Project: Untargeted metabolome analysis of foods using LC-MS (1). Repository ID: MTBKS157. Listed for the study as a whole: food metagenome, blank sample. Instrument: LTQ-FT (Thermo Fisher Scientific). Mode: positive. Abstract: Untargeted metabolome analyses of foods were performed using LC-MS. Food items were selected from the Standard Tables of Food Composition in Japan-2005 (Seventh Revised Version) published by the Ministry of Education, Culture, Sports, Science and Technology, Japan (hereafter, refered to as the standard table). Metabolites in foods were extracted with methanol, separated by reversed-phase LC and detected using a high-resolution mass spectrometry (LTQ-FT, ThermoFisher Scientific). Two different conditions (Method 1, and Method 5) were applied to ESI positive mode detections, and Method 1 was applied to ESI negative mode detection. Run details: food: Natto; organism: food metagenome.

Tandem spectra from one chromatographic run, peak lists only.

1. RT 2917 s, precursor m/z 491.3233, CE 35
199.124 3
227.148 18
265.103 100
279.097 4
281.131 5
326.090 24
329.197 9
360.210 4
374.115 34
445.290 5
473.219 19

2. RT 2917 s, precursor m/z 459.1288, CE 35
255.074 100
256.066 16

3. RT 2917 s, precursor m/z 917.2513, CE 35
307.177 17
325.201 21
394.864 28
504.456 100
514.443 17
540.556 18
553.087 20
560.421 29
607.201 25
626.590 17
628.063 20
633.575 17
638.248 15
639.706 51
641.298 39
643.828 15
654.588 23
671.415 22
673.494 42
683.396 27
704.383 38
731.893 31
752.234 14
757.261 40
764.492 23
785.359 31
786.429 14
799.877 17
803.659 29
850.963 73
854.827 18
880.945 28
894.885 28
896.697 23
898.420 52
899.846 32

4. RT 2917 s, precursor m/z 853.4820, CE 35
509.291 39
528.199 29
560.383 27
565.203 25
567.753 35
593.655 28
594.310 28
608.368 39
620.760 24
624.184 36
627.475 42
651.351 57
679.834 41
691.389 33
704.524 63
721.304 52
722.250 100
732.862 32
736.377 54
739.489 41
740.409 34
748.869 27
752.593 34
753.887 31
761.761 49
763.051 28
787.663 53
792.504 54
797.026 56
809.622 42
813.480 65
821.459 64
826.028 33
835.158 58
835.836 78
836.642 36

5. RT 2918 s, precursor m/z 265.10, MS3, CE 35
117.958 2
119.997 100
166.022 35
218.990 50
236.922 2
247.100 27
248.105 5

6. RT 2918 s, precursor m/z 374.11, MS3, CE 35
199.158 5
227.083 74
261.079 4
301.308 3
329.215 100

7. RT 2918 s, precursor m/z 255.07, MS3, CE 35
132.986 3
136.937 47
144.999 9
149.093 3
156.804 3
165.045 3
171.101 3
180.847 5
185.078 6
199.046 100
200.088 9
209.198 3
210.573 2
211.224 5
227.060 58
228.070 4
237.037 24
238.124 2

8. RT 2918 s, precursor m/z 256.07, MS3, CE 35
136.953 71
137.982 11
145.029 15
146.144 4
148.952 3
156.924 5
164.994 4
181.173 5
182.066 5
185.052 9
186.100 3
197.147 2
199.115 100
200.143 58
209.140 3
209.889 4
210.963 3
212.192 4
227.090 46
228.041 28
237.048 29
238.158 20

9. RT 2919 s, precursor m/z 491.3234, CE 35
199.129 2
213.011 2
227.104 20
261.173 2
265.190 100
279.138 8
281.221 5
326.113 29
329.153 8
360.157 7
374.095 33
445.357 4
473.278 17

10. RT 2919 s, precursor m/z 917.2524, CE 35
355.256 12
493.375 14
504.324 48
617.972 12
641.491 100
654.707 12
666.515 16
667.681 14
672.420 24
673.421 36
704.153 14
714.432 15
731.507 44
734.535 16
736.299 19
750.336 13
752.330 13
767.295 29
768.944 13
784.623 16
785.567 54
786.654 12
797.477 16
802.470 13
810.826 13
827.965 12
838.073 12
840.721 13
854.812 15
855.818 17
872.341 12
880.531 49
895.089 26
898.257 51
899.317 46
900.453 28

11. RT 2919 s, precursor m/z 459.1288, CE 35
255.088 100
256.071 18

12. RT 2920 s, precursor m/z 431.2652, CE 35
187.142 2
272.232 7
300.096 100
318.170 3
413.205 4

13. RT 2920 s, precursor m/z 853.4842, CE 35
459.321 31
554.293 44
560.380 38
561.456 30
575.412 38
609.313 31
623.646 56
651.298 41
672.402 48
687.994 29
688.662 42
704.379 94
707.162 48
714.576 37
719.586 31
721.568 68
722.404 39
723.719 56
734.603 42
738.747 46
739.745 44
740.605 47
752.990 34
764.531 31
770.705 42
776.591 32
777.255 47
780.269 53
791.225 30
792.088 28
809.530 78
817.593 99
834.607 57
835.332 100
836.576 61
841.268 53

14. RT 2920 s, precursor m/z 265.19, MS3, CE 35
118.060 2
120.019 100
165.992 38
219.158 56
247.110 33

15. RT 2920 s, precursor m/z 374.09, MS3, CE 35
199.195 9
227.086 69
261.068 7
329.243 100

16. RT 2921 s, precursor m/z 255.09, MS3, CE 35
133.041 3
136.975 51
145.011 10
149.036 2
156.995 4
165.104 3
171.107 4
181.066 5
184.976 4
199.039 100
200.026 7
209.103 3
210.006 2
211.068 8
227.023 63
228.172 3
237.090 22
255.089 8

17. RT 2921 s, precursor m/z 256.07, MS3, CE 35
129.137 4
134.038 5
136.170 3
136.989 52
137.979 20
141.127 3
143.642 3
145.031 4
146.067 7
148.912 5
153.162 6
165.909 5
171.096 3
171.893 2
181.928 11
186.027 6
192.158 3
198.997 49
200.112 100
210.195 3
211.221 11
212.132 9
213.122 3
227.004 34
228.057 68
237.126 39
238.080 25

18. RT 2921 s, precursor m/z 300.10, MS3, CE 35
141.016 18
187.146 100
255.245 54
256.275 3
272.260 64

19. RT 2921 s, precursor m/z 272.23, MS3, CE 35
113.106 6
131.843 6
141.107 27
227.256 11
255.184 100

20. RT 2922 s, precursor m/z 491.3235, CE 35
199.162 2
213.099 5
227.034 20
261.071 3
265.127 100
279.142 23
281.215 7
315.141 4
326.151 39
329.111 9
360.151 11
374.130 34
445.360 5
473.354 21

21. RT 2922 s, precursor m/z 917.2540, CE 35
504.273 25
505.275 13
514.316 10
615.402 11
617.220 15
627.373 13
638.470 10
640.946 12
641.608 100
657.458 9
672.194 12
673.072 13
704.392 10
713.308 9
714.299 10
718.621 9
730.615 9
731.516 54
751.396 10
754.248 9
766.660 17
767.597 25
772.449 8
784.421 10
785.418 18
786.382 9
841.884 9
851.017 16
851.811 10
855.061 10
859.945 12
873.746 11
895.561 13
898.421 42
899.665 49
902.047 10

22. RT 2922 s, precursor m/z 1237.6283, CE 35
397.424 24
482.532 20
523.335 25
532.745 27
614.510 27
641.463 22
659.438 38
705.345 32
788.550 19
809.323 31
903.451 41
925.213 27
926.378 22
937.990 29
976.742 27
979.823 22
1038.296 100
1049.552 53
1050.373 49
1072.392 74
1074.580 40
1093.816 31
1122.214 89
1155.198 29
1157.707 54
1161.854 50
1168.009 56
1169.404 25
1170.249 42
1171.144 78
1172.117 54
1218.248 33
1219.091 63
1219.793 25
1221.275 61
1227.284 37

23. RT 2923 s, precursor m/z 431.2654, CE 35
185.159 3
211.153 9
237.198 2
270.055 20
271.337 6
272.257 10
279.303 4
283.233 8
288.255 6
297.163 31
298.258 26
299.061 36
300.241 100
318.124 7
329.928 5
331.248 4
344.998 6
347.952 8
356.013 4
385.415 6
386.236 5
402.959 3
412.318 22
413.154 13

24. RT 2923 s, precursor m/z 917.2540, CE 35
431.116 10
491.464 18
591.594 9
628.394 10
641.384 100
642.528 59
689.541 12
715.520 11
718.646 10
731.433 25
732.502 52
735.135 13
752.524 13
754.812 10
765.834 12
787.561 30
789.910 16
798.592 9
800.518 9
801.492 9
802.533 18
812.240 15
812.997 11
835.818 16
839.184 10
843.428 9
850.244 11
852.692 16
874.673 13
880.896 25
881.880 25
887.307 12
899.566 17
900.419 35
901.509 11
908.490 11

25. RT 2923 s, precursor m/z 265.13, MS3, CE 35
120.032 100
166.080 28
218.566 2
219.187 40
247.063 23
248.092 3

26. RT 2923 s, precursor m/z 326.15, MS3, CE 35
213.091 27
227.005 100
281.190 65

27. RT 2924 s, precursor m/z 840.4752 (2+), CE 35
605.756 3
612.558 2
662.041 17
668.957 11
682.912 2
704.721 7
709.662 9
718.537 100
725.528 5
727.423 6
761.112 5
766.120 5
775.033 81
1223.636 4
1322.660 2
1336.653 16
1337.599 7
1435.611 9
1436.874 5

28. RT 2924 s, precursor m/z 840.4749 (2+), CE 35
595.460 4
596.376 3
612.405 2
648.193 4
652.758 4
659.804 2
661.864 18
668.811 25
682.713 3
695.848 4
704.438 6
708.784 3
709.442 9
718.392 100
725.480 9
727.433 7
752.229 2
760.996 6
765.806 2
774.843 81
823.277 2
947.551 4
1110.593 5
1223.718 13
1322.775 2
1336.773 17
1435.825 15

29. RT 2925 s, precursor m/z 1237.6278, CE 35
558.490 19
574.215 22
587.255 20
665.420 35
756.556 19
780.804 25
800.121 19
807.447 37
874.474 35
905.941 19
939.766 32
956.813 22
960.451 45
966.263 28
976.716 22
993.635 21
994.533 35
1001.866 21
1003.564 21
1008.647 43
1025.626 21
1038.386 19
1042.145 19
1072.928 65
1075.227 30
1086.191 30
1116.459 23
1118.974 56
1121.469 50
1122.263 100
1154.117 44
1162.875 40
1171.529 99
1172.326 20
1218.546 27
1219.621 26

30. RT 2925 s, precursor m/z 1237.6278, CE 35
629.392 24
643.403 20
670.495 18
844.161 20
960.497 37
975.397 22
977.420 22
1035.604 19
1049.609 15
1082.885 23
1100.771 23
1106.644 15
1107.694 14
1108.570 17
1110.805 19
1119.567 19
1122.797 23
1124.017 26
1125.931 19
1145.847 21
1149.219 35
1150.864 42
1160.102 14
1160.872 17
1168.231 24
1172.296 100
1177.031 27
1178.580 31
1192.734 19
1202.800 18
1210.966 43
1211.759 25
1219.107 16
1219.974 56
1220.906 70
1223.814 15

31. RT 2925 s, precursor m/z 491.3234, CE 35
199.038 3
213.010 11
214.117 3
227.060 20
227.944 8
261.071 3
262.144 3
265.110 100
266.244 40
279.166 73
280.183 34
281.081 6
282.174 5
315.095 6
316.205 6
326.089 42
327.172 35
330.254 3
359.347 3
360.184 16
361.216 16
374.178 23
375.218 23
379.211 4
415.998 5
445.367 5
446.283 9
473.232 24
474.236 28

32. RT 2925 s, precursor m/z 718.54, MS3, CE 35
489.336 3
535.159 3
548.865 2
556.535 2
596.371 4
602.413 13
603.359 4
605.342 18
606.486 8
612.268 8
613.526 3
639.178 5
648.113 9
653.103 21
655.000 2
661.830 100
662.435 21
668.854 26
669.468 3
670.616 2
673.343 5
674.586 3
675.507 3
687.667 5
696.005 2
704.557 31
709.700 4

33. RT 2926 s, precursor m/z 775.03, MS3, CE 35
439.250 3
489.193 2
602.239 4
606.567 3
612.374 5
646.010 2
648.235 3
661.857 23
665.511 2
668.882 17
669.640 2
684.884 2
695.785 3
704.441 11
709.590 12
715.165 4
716.596 2
718.419 100
719.716 2
721.427 12
725.444 13
752.514 4
757.392 4
760.700 4
761.384 4

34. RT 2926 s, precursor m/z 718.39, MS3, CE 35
489.207 5
535.499 3
555.887 4
596.384 2
602.377 10
603.420 9
605.380 20
612.299 12
625.539 4
637.003 3
648.253 4
652.795 7
653.407 6
660.251 6
661.920 100
668.952 23
673.938 4
675.481 4
687.520 3
695.551 4
700.278 6
701.043 3
704.512 16
709.445 2

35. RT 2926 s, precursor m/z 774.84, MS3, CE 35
238.718 6
490.062 7
575.972 2
604.123 5
605.421 18
613.073 7
613.844 18
635.909 7
652.935 3
661.715 26
668.921 32
669.598 3
709.474 20
715.118 8
718.461 100
720.284 3
721.530 23
725.458 27
729.521 11
757.670 16
760.914 14
762.381 2
766.124 9

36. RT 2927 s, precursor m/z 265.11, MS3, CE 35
119.950 100
166.106 53
219.135 50
247.022 9
248.103 6

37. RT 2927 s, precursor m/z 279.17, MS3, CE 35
86.100 17
117.007 8
119.915 100
132.098 25
153.109 4
165.634 10
166.322 5
233.227 25
261.105 5

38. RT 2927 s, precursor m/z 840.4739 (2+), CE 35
605.380 2
612.436 4
652.928 3
654.883 2
661.941 22
668.901 22
704.463 3
709.471 3
718.369 100
719.145 3
721.278 3
725.292 7
727.449 9
760.939 5
766.318 5
774.844 87
775.518 3
822.629 4
947.601 3
998.691 2
1110.553 5
1223.593 6
1336.745 17
1435.709 15

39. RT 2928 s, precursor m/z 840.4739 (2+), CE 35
612.513 4
662.021 18
668.902 16
669.554 3
704.644 4
709.550 3
718.579 100
725.409 3
726.025 2
727.519 6
761.078 6
766.329 2
775.061 75
1223.642 4
1336.668 9
1337.764 5
1435.733 7
1436.721 4

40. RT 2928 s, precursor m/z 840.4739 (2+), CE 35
662.103 15
669.084 18
704.698 3
709.335 2
710.042 3
718.643 100
719.532 6
725.672 7
727.530 4
760.926 3
761.622 3
766.119 3
775.151 89
776.082 7
1110.598 2
1223.605 3
1224.609 3
1336.716 9
1337.719 6
1435.739 5
1436.741 6
